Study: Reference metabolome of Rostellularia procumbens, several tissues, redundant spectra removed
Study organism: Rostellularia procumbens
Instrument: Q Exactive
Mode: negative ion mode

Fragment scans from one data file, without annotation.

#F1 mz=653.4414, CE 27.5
	moz=59.0138, relInt=0.036
	moz=61.9882, relInt=0.037
	moz=67.0074, relInt=0.019
	moz=84.9511, relInt=0.016
	moz=85.0047, relInt=0.027
	moz=240.1302, relInt=0.020
	moz=653.4418, relInt=1.000

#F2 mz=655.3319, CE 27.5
	moz=59.0138, relInt=1.000
	moz=96.9931, relInt=0.089
	moz=141.0170, relInt=0.694
	moz=275.0617, relInt=0.020
	moz=535.2769, relInt=0.032

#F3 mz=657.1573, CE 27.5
	moz=59.0138, relInt=1.000
	moz=103.0149, relInt=0.742

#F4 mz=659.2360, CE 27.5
	moz=61.9882, relInt=0.015
	moz=73.0296, relInt=0.021
	moz=107.8751, relInt=0.013
	moz=441.1964, relInt=0.018
	moz=469.2230, relInt=0.031
	moz=481.1528, relInt=0.024
	moz=493.1902, relInt=0.017
	moz=496.1714, relInt=0.085
	moz=507.2041, relInt=0.021
	moz=509.1830, relInt=0.030
	moz=511.1966, relInt=0.016
	moz=512.0221, relInt=0.015
	moz=512.1705, relInt=0.141
	moz=513.1740, relInt=0.024
	moz=523.1952, relInt=0.018
	moz=524.2075, relInt=0.019
	moz=528.1682, relInt=0.029
	moz=536.1723, relInt=0.039
	moz=551.1902, relInt=0.019
	moz=555.1907, relInt=0.083
	moz=627.2086, relInt=0.044
	moz=659.2365, relInt=1.000

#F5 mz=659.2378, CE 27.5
	moz=79.9572, relInt=0.020
	moz=96.9601, relInt=1.000
	moz=289.1115, relInt=0.473
	moz=290.1145, relInt=0.028

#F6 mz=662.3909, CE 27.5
	moz=61.9883, relInt=1.000

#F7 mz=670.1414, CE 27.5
	moz=61.9883, relInt=1.000
	moz=291.1957, relInt=0.020

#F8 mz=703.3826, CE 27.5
	moz=61.9883, relInt=1.000
	moz=70.9789, relInt=0.332
	moz=116.9283, relInt=0.584
	moz=171.1024, relInt=0.479
	moz=185.9014, relInt=0.296
	moz=327.1064, relInt=0.341

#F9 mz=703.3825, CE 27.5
	moz=61.9883, relInt=1.000
	moz=116.9291, relInt=0.821
	moz=155.8929, relInt=0.476
	moz=291.1121, relInt=0.550

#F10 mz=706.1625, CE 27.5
	moz=61.9883, relInt=1.000

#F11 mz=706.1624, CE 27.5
	moz=61.9883, relInt=1.000

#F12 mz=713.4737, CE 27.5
	moz=596.2122, relInt=0.005
	moz=677.4957, relInt=0.021
	moz=713.4738, relInt=1.000
